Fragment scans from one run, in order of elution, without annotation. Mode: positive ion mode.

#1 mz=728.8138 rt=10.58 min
{87.0451, 6}
{335.2242, 6}
{416.2893, 5}
{644.9557, 6}
{663.6539, 7}
{685.4340, 100}
{686.4387, 82}
{687.4477, 17}
{705.4612, 12}
{706.0466, 7}
{706.1482, 80}
{706.3996, 7}
{706.4843, 100}
{706.8185, 48}
{707.1523, 34}
{707.4931, 17}
{725.1547, 12}
{725.4936, 23}
{725.8275, 16}
{725.9767, 6}
{726.1506, 12}
{727.1419, 6}

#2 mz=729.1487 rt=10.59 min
{685.3655, 5}
{685.4374, 63}
{686.4423, 40}
{687.4502, 7}
{705.7961, 4}
{706.1508, 100}
{706.4860, 71}
{706.8192, 47}
{707.1542, 31}
{707.4937, 11}
{707.8307, 6}
{725.1616, 14}
{725.4915, 14}
{725.8271, 22}
{726.1559, 7}
{726.5115, 10}
{727.4824, 30}
{727.6147, 6}

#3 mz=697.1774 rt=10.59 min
{99.0794, 55}
{117.0915, 100}
{175.1345, 56}
{233.1744, 66}
{267.1798, 78}
{273.1870, 41}
{305.8679, 38}
{313.1950, 48}
{331.2064, 45}
{344.9067, 44}
{380.2467, 49}
{389.2520, 49}
{409.2670, 42}
{438.2877, 65}
{447.2937, 53}
{467.3081, 72}
{467.8085, 62}
{496.3266, 66}
{505.3408, 56}
{525.3512, 49}
{621.4192, 54}
{679.4658, 64}

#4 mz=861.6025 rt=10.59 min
{117.0886, 6}
{467.3122, 4}
{496.3322, 4}
{525.3549, 4}
{545.3582, 4}
{554.3770, 4}
{583.8987, 5}
{641.4464, 4}
{728.4920, 3}
{737.5060, 4}
{795.5491, 4}
{802.8889, 7}
{803.2269, 8}
{803.5619, 9}
{803.8827, 7}
{804.2278, 3}
{853.6061, 4}
{858.6498, 4}
{859.2764, 13}
{859.6075, 19}
{859.9518, 12}
{861.6024, 100}

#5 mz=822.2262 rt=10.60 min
{87.0452, 28}
{233.1752, 9}
{475.2913, 10}
{603.4003, 9}
{706.5097, 8}
{719.4710, 13}
{769.5353, 9}
{792.0363, 10}
{802.8769, 37}
{803.2313, 39}
{803.5002, 9}
{803.5559, 17}
{804.2369, 13}
{818.5860, 13}
{818.7560, 10}
{819.4941, 11}
{819.5947, 10}
{819.8922, 34}
{820.2452, 23}
{820.5647, 39}
{820.6703, 10}
{822.2230, 100}

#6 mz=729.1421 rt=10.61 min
{335.2166, 5}
{337.0969, 6}
{685.4393, 77}
{686.4438, 43}
{687.4455, 6}
{704.9759, 4}
{705.8071, 6}
{706.1551, 100}
{706.4893, 97}
{706.8174, 80}
{707.1561, 36}
{707.4940, 7}
{707.8329, 5}
{725.1583, 12}
{725.4954, 22}
{725.8321, 15}
{725.9924, 10}
{726.1674, 8}
{726.5156, 8}
{726.8344, 10}
{727.4821, 32}
{727.5841, 5}

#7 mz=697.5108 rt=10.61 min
{87.0444, 78}
{99.0809, 63}
{117.0901, 73}
{157.1217, 57}
{175.1311, 51}
{186.1259, 44}
{247.8285, 100}
{267.1793, 57}
{273.1865, 48}
{305.8758, 51}
{313.1992, 51}
{331.2174, 44}
{380.2478, 58}
{389.2508, 45}
{409.2671, 45}
{438.2891, 78}
{447.2932, 66}
{467.3125, 98}
{467.8189, 44}
{496.8373, 51}
{505.3420, 49}
{525.3525, 90}

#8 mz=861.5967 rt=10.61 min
{101.0987, 4}
{157.1192, 5}
{215.1512, 7}
{438.7898, 5}
{447.2934, 6}
{467.3134, 7}
{525.3579, 5}
{641.9255, 6}
{706.1545, 7}
{738.5258, 5}
{802.8894, 6}
{803.2239, 14}
{803.5553, 12}
{803.8987, 7}
{853.6155, 5}
{853.9292, 4}
{858.9415, 4}
{859.0505, 5}
{859.2822, 13}
{859.6207, 24}
{859.9529, 15}
{861.6000, 100}

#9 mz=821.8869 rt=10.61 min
{117.0922, 6}
{157.1270, 6}
{226.9524, 5}
{661.4423, 5}
{706.4913, 11}
{706.8226, 8}
{707.1595, 6}
{785.5175, 7}
{792.0227, 5}
{802.8929, 20}
{803.2211, 33}
{803.5549, 20}
{803.8981, 21}
{817.5776, 5}
{818.2477, 8}
{818.6101, 6}
{819.5472, 5}
{819.5907, 5}
{819.6923, 5}
{819.9158, 19}
{820.2248, 29}
{821.8900, 100}

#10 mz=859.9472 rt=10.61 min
{115.0754, 19}
{175.1299, 18}
{380.2467, 20}
{447.2962, 16}
{467.3065, 15}
{496.3286, 18}
{505.3368, 21}
{525.3516, 32}
{525.8422, 19}
{554.3671, 35}
{612.4180, 21}
{641.4398, 25}
{680.4670, 18}
{706.8295, 21}
{796.5554, 19}
{802.8896, 47}
{803.2219, 71}
{803.5471, 36}
{803.8903, 54}
{855.9073, 17}
{856.2594, 17}
{859.9495, 100}

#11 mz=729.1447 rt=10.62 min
{337.0987, 6}
{685.3422, 6}
{685.4381, 100}
{686.4418, 35}
{687.4343, 6}
{706.1513, 89}
{706.4854, 100}
{706.8203, 69}
{707.0004, 5}
{707.1556, 32}
{707.5113, 9}
{707.8217, 15}
{725.1477, 10}
{725.1833, 10}
{725.4990, 37}
{725.8312, 36}
{725.9329, 5}
{726.1586, 17}
{726.4696, 5}
{726.5219, 5}
{727.4798, 26}
{727.6207, 6}

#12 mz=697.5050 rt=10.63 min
{81.0324, 53}
{99.0798, 99}
{117.0926, 52}
{175.1327, 50}
{186.1244, 66}
{247.8333, 67}
{267.1786, 100}
{305.8773, 68}
{371.2408, 55}
{380.2484, 66}
{389.2538, 68}
{409.2685, 75}
{438.2915, 75}
{438.7923, 46}
{447.2985, 93}
{467.3075, 95}
{496.3273, 86}
{505.3351, 62}
{525.3509, 73}
{525.8435, 47}
{554.3713, 59}
{563.3854, 60}

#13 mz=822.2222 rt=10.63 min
{87.0416, 17}
{187.0322, 9}
{568.3797, 9}
{706.1571, 9}
{769.8846, 9}
{786.5372, 8}
{802.8927, 56}
{803.2173, 34}
{803.5575, 21}
{803.8736, 14}
{804.2243, 8}
{806.2130, 8}
{814.5812, 9}
{818.5752, 22}
{819.2657, 8}
{819.5919, 14}
{819.6677, 8}
{819.9022, 45}
{820.0812, 8}
{820.2458, 40}
{820.5790, 51}
{822.2269, 100}

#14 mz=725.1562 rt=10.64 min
{81.0320, 8}
{87.0409, 9}
{101.0686, 5}
{101.0944, 5}
{175.1373, 5}
{258.1592, 6}
{663.4670, 5}
{685.4373, 97}
{686.4402, 40}
{687.4459, 12}
{704.4786, 5}
{706.1498, 100}
{706.4841, 95}
{706.5753, 5}
{706.8209, 48}
{707.1589, 25}
{721.4682, 8}
{722.5164, 7}
{723.1532, 9}
{723.5034, 21}
{723.5968, 13}
{725.1502, 61}

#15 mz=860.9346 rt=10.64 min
{115.0751, 5}
{175.1336, 6}
{305.8763, 5}
{467.2995, 5}
{496.3185, 4}
{496.8253, 5}
{505.3379, 7}
{525.8527, 6}
{679.4697, 7}
{706.1561, 10}
{706.4793, 7}
{795.5574, 6}
{796.5501, 6}
{802.8853, 14}
{803.2271, 20}
{803.5499, 12}
{853.5918, 5}
{854.6013, 5}
{857.9527, 7}
{858.2975, 9}
{859.2820, 17}
{860.9324, 100}

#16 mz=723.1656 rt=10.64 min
{81.0311, 13}
{87.0449, 22}
{216.9257, 7}
{233.1718, 7}
{337.1032, 11}
{355.8373, 8}
{387.2244, 9}
{417.2433, 7}
{551.3307, 9}
{663.4599, 7}
{679.8630, 8}
{685.3567, 11}
{685.4381, 100}
{686.4448, 34}
{706.1414, 19}
{706.4882, 26}
{719.4985, 14}
{719.6002, 12}
{720.4869, 10}
{721.5057, 20}
{721.6069, 11}
{723.1693, 27}

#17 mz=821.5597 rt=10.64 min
{200.1161, 7}
{203.1268, 6}
{258.1642, 6}
{371.2333, 6}
{461.3298, 6}
{503.3218, 7}
{706.1572, 14}
{734.5298, 6}
{792.7163, 6}
{802.8876, 45}
{803.2312, 35}
{803.5469, 27}
{803.8884, 11}
{815.2588, 6}
{817.6979, 7}
{818.1052, 7}
{818.2573, 22}
{818.5974, 12}
{819.5468, 10}
{819.6207, 10}
{819.8917, 16}
{821.5510, 100}

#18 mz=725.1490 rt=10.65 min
{87.0429, 16}
{115.0777, 6}
{117.0868, 10}
{175.1312, 11}
{186.1225, 10}
{344.2290, 6}
{685.3234, 7}
{685.4336, 81}
{686.4356, 27}
{687.4504, 7}
{706.1511, 75}
{706.4859, 76}
{706.8153, 59}
{707.1508, 22}
{708.4457, 7}
{721.5011, 11}
{722.5071, 10}
{723.0360, 6}
{723.1693, 27}
{723.5084, 13}
{723.5994, 7}
{725.1534, 100}

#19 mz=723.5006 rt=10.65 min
{87.0439, 11}
{157.1175, 9}
{200.1165, 10}
{306.2071, 7}
{337.1047, 10}
{371.2449, 8}
{383.2579, 11}
{409.2700, 8}
{505.3390, 11}
{531.3076, 7}
{685.4373, 100}
{686.4348, 43}
{687.4290, 10}
{706.1479, 35}
{706.4879, 30}
{719.4806, 17}
{719.5303, 12}
{720.0004, 13}
{720.4311, 13}
{720.8067, 11}
{721.5095, 20}
{721.6263, 19}

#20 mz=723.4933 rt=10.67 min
{87.0434, 23}
{101.0972, 9}
{115.0723, 10}
{117.0962, 9}
{215.1461, 10}
{287.1840, 8}
{503.3157, 16}
{587.5501, 9}
{641.9285, 9}
{685.4343, 100}
{686.4424, 38}
{687.4567, 9}
{706.1534, 55}
{706.4835, 17}
{706.8193, 8}
{720.4897, 8}
{721.4907, 10}
{721.5574, 10}
{721.6209, 23}
{721.8344, 9}
{721.8703, 8}
{723.4995, 53}

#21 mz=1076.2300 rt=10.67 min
{87.0407, 11}
{117.0982, 5}
{118.0935, 4}
{190.9023, 4}
{337.0605, 4}
{337.1072, 6}
{706.1459, 6}
{803.5403, 4}
{902.9260, 4}
{1030.4667, 4}
{1047.1873, 5}
{1047.7377, 28}
{1048.2334, 19}
{1048.7561, 6}
{1049.2355, 7}
{1053.2207, 9}
{1068.8888, 4}
{1073.2563, 15}
{1073.7008, 6}
{1073.7607, 17}
{1074.2411, 17}
{1076.2257, 100}

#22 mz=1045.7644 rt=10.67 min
{157.1233, 11}
{175.1327, 24}
{186.1214, 13}
{313.2003, 14}
{389.2506, 10}
{447.2900, 22}
{563.3779, 20}
{621.4146, 29}
{622.4241, 12}
{679.4550, 18}
{737.5033, 25}
{738.5021, 12}
{795.5384, 38}
{853.5770, 24}
{911.6298, 17}
{912.6210, 13}
{913.6458, 10}
{969.6775, 18}
{1027.6919, 10}
{1043.7804, 10}
{1044.2095, 13}
{1045.7505, 100}

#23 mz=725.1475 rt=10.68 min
{87.0427, 5}
{99.0797, 5}
{117.0879, 4}
{145.0857, 5}
{233.1790, 5}
{267.1824, 4}
{408.2624, 4}
{685.4346, 35}
{686.4404, 17}
{687.4345, 6}
{706.1509, 33}
{706.4811, 48}
{706.8198, 18}
{707.1658, 5}
{707.4851, 5}
{721.4944, 6}
{721.6330, 3}
{722.4982, 4}
{723.1686, 10}
{723.5005, 18}
{723.6062, 5}
{725.1500, 100}

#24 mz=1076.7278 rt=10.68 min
{87.0426, 19}
{778.5338, 6}
{793.5495, 8}
{795.5542, 6}
{860.9149, 6}
{966.1606, 6}
{1047.7146, 31}
{1048.2401, 25}
{1048.7289, 15}
{1052.7554, 6}
{1053.2296, 6}
{1053.7094, 11}
{1054.2474, 13}
{1073.2390, 12}
{1073.2924, 11}
{1073.6031, 11}
{1073.7380, 32}
{1074.2496, 27}
{1074.7850, 17}
{1075.0825, 6}
{1075.2253, 12}
{1076.7277, 100}

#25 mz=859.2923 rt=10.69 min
{87.0428, 39}
{157.1216, 36}
{186.1235, 28}
{310.2180, 30}
{322.1996, 34}
{372.2476, 28}
{437.2908, 42}
{447.2896, 35}
{525.3644, 34}
{525.8551, 43}
{554.3646, 29}
{554.8743, 30}
{583.8961, 38}
{612.9165, 44}
{621.4124, 28}
{641.4333, 46}
{801.8990, 35}
{802.8870, 44}
{803.2246, 97}
{803.5586, 100}
{803.8897, 31}
{856.6755, 28}

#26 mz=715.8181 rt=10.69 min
{117.0907, 31}
{157.1003, 16}
{203.1257, 17}
{283.2757, 14}
{337.1046, 32}
{470.3366, 14}
{545.2604, 13}
{559.5325, 18}
{563.3776, 14}
{567.3853, 17}
{591.3660, 13}
{642.3260, 13}
{647.4668, 16}
{649.4070, 12}
{665.0307, 12}
{712.1403, 50}
{712.4841, 42}
{713.3728, 15}
{713.4711, 23}
{713.7712, 13}
{713.9731, 37}
{715.8184, 100}

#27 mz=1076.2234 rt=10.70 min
{87.0440, 7}
{216.9255, 3}
{367.0109, 2}
{633.4125, 2}
{725.5114, 2}
{899.0635, 2}
{911.6469, 3}
{944.3772, 3}
{967.4470, 3}
{987.5658, 2}
{1047.7390, 5}
{1048.1981, 4}
{1048.2324, 5}
{1048.7426, 6}
{1052.6940, 2}
{1053.2604, 5}
{1071.5710, 2}
{1072.2610, 4}
{1073.2522, 15}
{1073.7562, 24}
{1074.2593, 11}
{1076.2306, 100}

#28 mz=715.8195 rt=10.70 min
{87.0441, 24}
{139.0703, 14}
{175.1278, 16}
{200.1246, 17}
{206.1406, 13}
{255.1526, 16}
{286.8627, 15}
{315.1942, 14}
{394.2463, 19}
{423.2765, 15}
{430.9192, 14}
{456.3237, 14}
{496.3394, 15}
{525.3504, 13}
{553.3623, 16}
{649.4183, 15}
{712.1316, 23}
{712.4299, 16}
{712.4707, 28}
{712.8194, 20}
{713.4740, 30}
{715.8150, 100}

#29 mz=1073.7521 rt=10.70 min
{81.0363, 40}
{87.0448, 100}
{159.1445, 37}
{206.1389, 41}
{211.0645, 33}
{270.1735, 34}
{445.2754, 45}
{706.5027, 46}
{725.4750, 34}
{765.4962, 44}
{786.0358, 38}
{806.3344, 48}
{853.5766, 34}
{1047.7301, 58}
{1048.1674, 35}
{1048.2583, 58}
{1053.8281, 38}
{1069.7366, 38}
{1070.7324, 35}
{1070.8005, 82}
{1071.2891, 55}
{1071.8011, 34}

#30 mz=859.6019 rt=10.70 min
{117.0945, 53}
{175.1369, 27}
{233.1754, 22}
{496.3294, 22}
{505.3463, 24}
{525.3463, 38}
{525.8635, 29}
{554.3679, 54}
{554.8773, 25}
{583.3856, 42}
{621.4194, 26}
{641.4261, 25}
{757.5201, 25}
{795.5704, 45}
{802.8361, 26}
{802.8826, 66}
{803.2224, 100}
{803.5446, 48}
{803.8732, 23}
{853.5778, 34}
{854.5826, 30}
{857.9590, 26}

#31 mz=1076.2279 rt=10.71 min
{87.0445, 6}
{158.9855, 3}
{203.1285, 5}
{337.1129, 3}
{377.2511, 2}
{473.2738, 3}
{861.9231, 2}
{873.6294, 2}
{953.6459, 2}
{1047.7476, 8}
{1048.2368, 12}
{1048.7339, 4}
{1052.8503, 3}
{1053.2191, 3}
{1053.6991, 2}
{1054.7343, 2}
{1072.2863, 2}
{1073.2568, 18}
{1073.7441, 17}
{1074.1567, 3}
{1074.2620, 18}
{1076.2290, 100}

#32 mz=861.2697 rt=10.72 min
{101.0965, 3}
{387.2409, 3}
{389.2561, 3}
{438.2858, 3}
{447.3058, 3}
{467.3064, 4}
{505.3358, 4}
{525.3433, 4}
{583.3870, 4}
{737.4974, 4}
{802.8853, 5}
{803.2183, 5}
{803.5587, 5}
{803.8774, 4}
{853.5911, 4}
{854.6075, 3}
{857.6536, 3}
{858.6071, 3}
{858.6453, 3}
{859.2828, 18}
{859.6120, 20}
{861.2646, 100}

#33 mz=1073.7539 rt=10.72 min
{87.0434, 52}
{200.1234, 18}
{389.2131, 15}
{533.3156, 19}
{636.9910, 16}
{706.1605, 18}
{706.8138, 18}
{795.5471, 20}
{881.5695, 15}
{882.1932, 17}
{967.0994, 15}
{1015.0400, 15}
{1052.7056, 17}
{1053.2239, 35}
{1053.7257, 19}
{1057.5306, 18}
{1069.7118, 18}
{1070.7036, 20}
{1070.7638, 16}
{1071.7178, 27}
{1071.7821, 19}
{1073.7687, 100}

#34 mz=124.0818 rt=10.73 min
{123.0910, 29}
{123.9659, 6}
{124.0375, 1}
{124.0869, 100}

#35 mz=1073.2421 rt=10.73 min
{87.0431, 46}
{173.1189, 20}
{203.1281, 84}
{233.1752, 24}
{337.1164, 27}
{412.2692, 21}
{457.2753, 23}
{795.5362, 35}
{861.5953, 22}
{939.6194, 21}
{1047.7168, 23}
{1048.2355, 21}
{1048.7356, 23}
{1052.7123, 33}
{1053.1691, 22}
{1053.2263, 52}
{1053.7216, 43}
{1055.1124, 22}
{1055.6970, 36}
{1070.7593, 45}
{1071.2555, 30}
{1073.2571, 100}

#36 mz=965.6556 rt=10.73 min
{255.1581, 11}
{337.1184, 7}
{387.1664, 7}
{429.3000, 8}
{561.3595, 7}
{575.8779, 8}
{706.5137, 9}
{785.5164, 7}
{860.9607, 8}
{917.1725, 10}
{921.6075, 9}
{930.6086, 9}
{952.1261, 7}
{961.1356, 11}
{961.1820, 14}
{961.6580, 13}
{962.1704, 15}
{962.6490, 9}
{963.1503, 10}
{963.2086, 15}
{963.6957, 14}
{965.6606, 100}

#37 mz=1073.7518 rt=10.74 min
{87.0427, 58}
{197.1101, 11}
{276.2670, 13}
{503.3077, 10}
{559.5391, 11}
{602.3975, 10}
{631.4089, 11}
{706.1430, 14}
{706.4830, 10}
{805.5262, 10}
{909.6188, 10}
{919.8259, 12}
{1036.0508, 10}
{1047.7252, 10}
{1053.2256, 19}
{1053.6943, 19}
{1053.7494, 12}
{1054.2327, 10}
{1070.7578, 15}
{1071.2820, 14}
{1071.7882, 11}
{1073.7537, 100}

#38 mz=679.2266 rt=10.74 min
{337.0383, 4}
{337.1035, 39}
{338.1071, 6}
{365.1352, 100}
{366.1383, 13}
{677.4139, 31}

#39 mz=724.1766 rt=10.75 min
{81.0306, 27}
{87.0440, 37}
{101.0978, 16}
{117.0888, 21}
{157.1236, 17}
{200.1175, 17}
{203.1254, 13}
{229.1424, 12}
{233.1725, 12}
{267.1805, 16}
{273.1868, 11}
{313.2003, 14}
{325.2190, 15}
{487.3236, 11}
{685.4366, 100}
{686.4299, 28}
{706.1450, 26}
{706.4857, 14}
{720.4501, 13}
{721.5012, 30}
{722.5197, 14}
{724.1831, 35}

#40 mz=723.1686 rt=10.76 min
{87.0449, 48}
{99.0794, 16}
{117.0883, 22}
{380.2480, 17}
{429.2925, 17}
{438.7958, 23}
{447.2891, 28}
{505.3383, 28}
{563.3778, 20}
{621.4229, 30}
{679.4622, 22}
{685.4324, 100}
{686.4446, 53}
{718.1691, 17}
{720.4921, 30}
{721.5110, 31}
{721.5773, 18}
{721.6242, 17}
{723.1672, 51}

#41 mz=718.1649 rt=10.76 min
{81.0272, 16}
{87.0461, 27}
{99.0779, 17}
{175.1349, 27}
{247.8307, 21}
{255.1546, 16}
{325.2166, 34}
{337.1187, 24}
{344.9046, 13}
{351.2219, 14}
{409.2732, 18}
{467.3110, 14}
{505.3428, 15}
{603.4110, 16}
{622.4119, 19}
{661.4495, 14}
{714.9418, 14}
{715.4857, 95}
{715.6166, 22}
{715.8201, 100}
{716.1550, 70}
{716.4915, 22}

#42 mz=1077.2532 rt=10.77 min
{87.0442, 8}
{99.0793, 4}
{1048.2375, 5}
{1053.2312, 6}
{1053.7173, 4}
{1073.2333, 11}
{1073.7477, 15}
{1074.2544, 11}
{1074.7356, 4}
{1074.7856, 6}
{1075.2776, 6}
{1075.7240, 94}
{1077.2452, 100}

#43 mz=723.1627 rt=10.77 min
{81.0312, 17}
{87.0437, 48}
{101.0945, 15}
{117.0902, 20}
{175.1316, 13}
{200.1193, 25}
{233.1741, 18}
{267.1716, 15}
{305.8731, 17}
{380.2417, 15}
{389.2433, 12}
{438.2939, 14}
{447.2946, 19}
{563.3735, 13}
{564.3772, 13}
{685.4361, 100}
{686.4321, 23}
{720.4620, 14}
{720.9622, 13}
{721.5048, 18}
{721.5552, 13}
{723.1683, 28}

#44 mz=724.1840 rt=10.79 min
{81.0297, 17}
{87.0442, 50}
{99.0825, 26}
{117.0890, 23}
{175.1314, 35}
{203.1294, 13}
{233.1740, 16}
{267.1810, 16}
{363.9141, 19}
{371.2405, 13}
{389.2523, 23}
{505.3360, 16}
{525.3535, 15}
{525.8584, 13}
{679.4615, 14}
{685.4370, 100}
{686.4364, 24}
{706.1521, 18}
{718.8441, 14}
{722.5278, 13}
{724.1856, 55}

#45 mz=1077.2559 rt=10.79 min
{87.0457, 5}
{203.1306, 6}
{912.6243, 3}
{1047.7258, 3}
{1048.2261, 5}
{1052.7133, 3}
{1053.2285, 4}
{1073.2517, 14}
{1073.7627, 12}
{1074.2527, 16}
{1074.7618, 12}
{1075.2705, 9}
{1075.7289, 77}
{1077.2445, 100}

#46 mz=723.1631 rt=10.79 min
{81.0300, 31}
{87.0447, 44}
{99.0818, 17}
{101.0954, 23}
{117.0900, 23}
{157.1056, 22}
{200.1250, 22}
{215.1449, 21}
{233.1757, 26}
{267.1772, 42}
{302.2112, 21}
{360.2530, 18}
{389.2480, 18}
{447.2952, 31}
{505.3229, 22}
{525.3487, 18}
{563.3798, 28}
{685.4378, 100}
{686.4420, 26}
{718.5023, 20}
{721.5069, 24}
{723.1705, 30}

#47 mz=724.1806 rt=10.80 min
{81.0313, 19}
{87.0443, 35}
{99.0803, 25}
{117.0900, 35}
{175.1315, 16}
{186.1244, 19}
{233.1752, 16}
{244.1645, 17}
{305.8707, 25}
{364.2496, 16}
{389.2490, 42}
{409.2670, 34}
{438.2842, 26}
{467.3023, 23}
{679.4562, 36}
{685.4330, 100}
{686.4391, 30}
{706.1467, 17}
{706.4812, 17}
{718.1807, 18}
{721.5370, 16}
{724.1771, 82}

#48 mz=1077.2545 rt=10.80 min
{87.0443, 5}
{795.5098, 3}
{853.6063, 4}
{969.6543, 3}
{997.6693, 3}
{1027.7123, 3}
{1049.2306, 3}
{1052.7262, 5}
{1053.2094, 3}
{1053.7291, 7}
{1058.7028, 3}
{1073.2487, 9}
{1073.6366, 3}
{1073.7538, 9}
{1074.2643, 12}
{1074.4854, 3}
{1074.7651, 12}
{1075.1703, 4}
{1075.2734, 6}
{1075.6237, 4}
{1075.7301, 53}
{1077.2467, 100}

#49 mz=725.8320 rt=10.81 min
{87.0453, 3}
{99.0811, 3}
{117.0911, 5}
{175.1313, 3}
{186.1254, 3}
{247.8305, 3}
{267.1746, 2}
{273.1901, 2}
{305.8693, 5}
{306.2060, 2}
{363.9138, 2}
{438.2945, 2}
{467.3156, 2}
{467.8098, 3}
{685.4351, 7}
{686.4376, 4}
{706.4890, 2}
{723.1583, 4}
{723.4949, 5}
{723.8376, 9}
{724.1811, 10}
{725.8312, 100}

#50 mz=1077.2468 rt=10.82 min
{81.0313, 3}
{87.0435, 5}
{117.0900, 3}
{203.1298, 3}
{429.2938, 3}
{679.4629, 3}
{737.5043, 4}
{795.5396, 3}
{854.5898, 2}
{1048.2300, 4}
{1052.7111, 2}
{1053.2161, 4}
{1053.7433, 3}
{1054.2257, 3}
{1073.2469, 6}
{1073.7395, 7}
{1074.2649, 13}
{1074.6569, 3}
{1074.7729, 15}
{1075.2571, 12}
{1075.7290, 34}
{1077.2465, 100}

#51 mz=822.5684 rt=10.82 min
{87.0438, 15}
{99.0818, 5}
{115.0746, 8}
{389.2505, 6}
{467.8063, 5}
{521.2601, 5}
{549.2525, 15}
{554.8773, 5}
{583.3934, 5}
{763.8831, 5}
{802.8861, 15}
{803.0535, 5}
{803.2247, 14}
{803.5527, 13}
{818.2457, 5}
{819.5774, 8}
{819.9246, 7}
{820.2161, 7}
{820.5799, 24}
{820.9044, 15}
{821.0634, 10}
{822.5670, 100}

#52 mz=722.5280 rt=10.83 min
{81.0301, 66}
{87.0442, 55}
{99.0797, 100}
{115.0767, 50}
{117.0901, 97}
{157.1182, 53}
{175.1327, 58}
{233.1732, 56}
{325.2165, 60}
{389.2536, 64}
{438.2931, 51}
{438.7917, 53}
{447.2873, 56}
{467.3149, 64}
{496.3313, 77}
{505.3341, 81}
{563.3754, 63}
{621.4217, 94}
{679.4559, 67}
{685.4349, 88}
{718.4988, 51}
{719.9883, 51}

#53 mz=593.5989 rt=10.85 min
{142.9369, 6}
{155.0681, 10}
{230.1499, 7}
{276.7700, 8}
{280.9945, 6}
{289.1914, 9}
{309.3230, 22}
{310.3091, 100}
{311.3144, 33}
{312.3258, 12}
{327.3311, 35}
{328.3403, 35}
{372.9821, 10}
{457.3142, 7}
{527.3544, 6}
{544.3864, 7}
{590.0535, 13}
{590.5311, 6}
{590.7408, 8}
{590.8946, 10}
{591.3878, 11}
{593.6044, 70}

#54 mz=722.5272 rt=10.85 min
{87.0420, 50}
{99.0801, 82}
{117.0908, 88}
{157.1206, 55}
{175.1318, 48}
{186.1249, 62}
{233.1744, 69}
{267.1805, 51}
{305.8721, 82}
{344.9008, 46}
{389.2580, 56}
{409.2715, 74}
{438.2896, 68}
{438.7911, 75}
{447.2964, 80}
{467.3091, 89}
{496.3377, 62}
{505.3358, 41}
{525.3505, 59}
{563.3825, 57}
{679.4638, 81}
{685.4326, 100}

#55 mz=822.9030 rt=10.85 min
{81.0298, 9}
{87.0431, 18}
{117.0936, 9}
{495.3180, 9}
{505.3323, 9}
{525.3561, 10}
{549.2517, 16}
{795.5270, 10}
{802.8857, 22}
{803.2165, 17}
{803.2458, 23}
{806.2148, 9}
{806.8712, 9}
{819.1958, 9}
{819.8942, 16}
{820.2477, 24}
{820.5629, 26}
{820.8605, 11}
{820.9247, 37}
{821.0566, 14}
{821.2514, 16}
{822.9048, 100}

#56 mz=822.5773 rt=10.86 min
{87.0440, 13}
{99.0790, 5}
{186.1243, 4}
{229.1503, 4}
{337.1091, 4}
{554.3794, 4}
{679.4667, 4}
{685.4359, 3}
{725.8165, 4}
{802.8972, 7}
{803.2249, 8}
{803.5502, 8}
{803.8916, 4}
{818.5601, 4}
{818.6797, 4}
{819.7078, 4}
{819.9078, 18}
{820.2417, 9}
{820.5696, 28}
{820.9149, 26}
{821.0465, 4}
{822.5684, 100}

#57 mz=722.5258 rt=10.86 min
{99.0810, 41}
{117.0903, 100}
{175.1333, 41}
{247.8310, 37}
{267.1750, 34}
{286.8629, 36}
{302.2039, 47}
{325.2205, 63}
{331.2115, 35}
{344.9007, 44}
{389.2501, 57}
{409.2643, 39}
{438.2920, 59}
{447.2934, 51}
{467.3141, 64}
{496.3352, 46}
{505.3338, 62}
{525.3514, 46}
{554.3713, 36}
{563.3732, 35}
{679.4586, 49}
{685.4345, 54}

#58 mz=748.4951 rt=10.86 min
{253.1356, 6}
{337.1060, 8}
{366.1416, 6}
{464.3480, 6}
{568.8862, 6}
{615.5756, 6}
{697.7374, 6}
{706.8423, 6}
{724.8096, 7}
{725.1361, 14}
{725.4990, 100}
{725.7518, 16}
{725.8272, 96}
{726.1740, 28}
{726.4980, 27}
{726.8423, 8}
{744.5029, 26}
{744.8321, 15}
{745.1818, 16}
{745.5214, 17}
{745.8378, 13}
{745.9111, 6}

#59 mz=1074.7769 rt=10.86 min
{87.0439, 14}
{175.1248, 12}
{229.1392, 12}
{505.3505, 13}
{563.3830, 27}
{621.4103, 11}
{679.4595, 18}
{795.5498, 13}
{853.5696, 11}
{854.5891, 15}
{911.6187, 21}
{969.6879, 18}
{970.6618, 12}
{997.9011, 11}
{1027.7065, 15}
{1044.9154, 11}
{1053.2236, 18}
{1053.7051, 19}
{1072.3096, 22}
{1072.8129, 11}
{1073.2443, 52}
{1074.7722, 100}

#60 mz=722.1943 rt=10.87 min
{99.0799, 58}
{117.0904, 81}
{175.1348, 81}
{215.1443, 54}
{233.1743, 89}
{267.1796, 72}
{325.2186, 93}
{363.9099, 54}
{389.2505, 67}
{409.2684, 71}
{438.2873, 69}
{438.7952, 60}
{447.2881, 69}
{467.3140, 88}
{505.3314, 63}
{525.3524, 71}
{554.3718, 66}
{563.3769, 53}
{621.4177, 88}
{679.4605, 69}
{685.4362, 100}
{718.1730, 62}

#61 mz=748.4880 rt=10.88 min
{226.9477, 9}
{612.4699, 9}
{615.5789, 9}
{616.5729, 7}
{700.4912, 10}
{701.4859, 8}
{725.3309, 7}
{725.4996, 84}
{725.8332, 100}
{726.0715, 12}
{726.1668, 61}
{726.4992, 35}
{726.6878, 9}
{727.3363, 7}
{744.4967, 28}
{744.8311, 35}
{745.1760, 12}
{745.2424, 7}
{745.5121, 23}
{745.8354, 11}
{746.5517, 11}
{746.6179, 8}

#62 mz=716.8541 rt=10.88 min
{99.0806, 60}
{117.0907, 70}
{175.1341, 37}
{186.1246, 35}
{244.1661, 31}
{247.8297, 100}
{248.1653, 32}
{267.1791, 32}
{286.8578, 32}
{313.1972, 41}
{331.2126, 35}
{351.2316, 39}
{389.2563, 35}
{409.2639, 33}
{409.7710, 55}
{438.2872, 49}
{447.2888, 95}
{467.3127, 56}
{496.3373, 38}
{505.3363, 61}
{554.3721, 33}
{554.8777, 30}

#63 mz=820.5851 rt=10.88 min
{87.0444, 41}
{157.1237, 55}
{185.1262, 27}
{186.1298, 27}
{206.1403, 30}
{293.7022, 39}
{387.2371, 23}
{438.2693, 29}
{467.8186, 24}
{495.3182, 28}
{501.8311, 29}
{554.8712, 26}
{615.5780, 44}
{737.4969, 23}
{785.5139, 33}
{795.5740, 31}
{802.8873, 24}
{816.0587, 33}
{816.5540, 33}
{817.5527, 44}
{818.5701, 45}
{820.5862, 100}

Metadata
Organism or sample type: Homo sapiens
Acquired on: maXis
This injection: material: feces
Project: Danone fermentation study
Keywords: fecal, fermentation, fermented foods
